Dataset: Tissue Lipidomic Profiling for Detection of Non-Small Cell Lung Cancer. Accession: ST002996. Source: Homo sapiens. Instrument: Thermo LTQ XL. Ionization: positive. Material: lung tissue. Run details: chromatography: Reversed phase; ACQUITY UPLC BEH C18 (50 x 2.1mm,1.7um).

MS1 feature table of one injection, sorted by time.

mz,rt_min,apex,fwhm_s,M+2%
584.5610,5.14,5.2e6,10,-
824.5787,5.14,4.1e6,8,-
826.5943,5.14,3.3e6,12,-
738.5298,5.18,6.8e6,10,-
858.5995,5.18,5.0e6,10,-
705.5247,5.18,2.3e6,10,-
728.5582,5.18,1.4e6,14,-
816.6340,5.18,1.1e6,8,-
636.4960,5.21,5.8e6,10,-
607.3909,5.21,5.5e6,8,-
714.5425,5.21,4.5e6,12,-
122.0813,5.21,4.5e6,16,-
721.5023,5.21,3.4e6,12,-
651.5346,5.21,2.9e6,20,-
534.4882,5.21,2.5e6,8,-
928.5887,5.21,2.5e6,18,-
552.4982,5.21,2.4e6,8,-
719.6277,5.21,1.3e6,37,-
857.5145,5.21,1.3e6,10,-
792.5161,5.21,1.3e6,8,-
520.5093,5.21,1.2e6,10,-
226.1799,5.21,7.7e5,22,-
391.2842,5.21,7.2e5,22,-
738.5031,5.24,1.0e7,10,-
771.5162,5.24,7.4e6,10,-
710.5471,5.24,2.6e6,8,-
829.6775,5.24,1.6e6,6,-
736.6077,5.24,1.5e6,34,-
690.5399,5.24,1.4e6,16,-
171.1490,5.24,1.4e6,65,-
776.5579,5.24,1.3e6,8,-
911.5637,5.24,8.4e5,16,-
205.0858,5.24,7.6e5,32,-
1192.8016,5.28,7.2e6,8,-
883.5298,5.28,1.6e6,10,-
651.5665,5.28,1.1e6,24,-
442.4002,5.28,1.0e6,10,-
341.3051,5.28,8.5e5,20,-
827.6623,5.28,8.3e5,8,-
407.3324,5.28,8.1e5,10,-
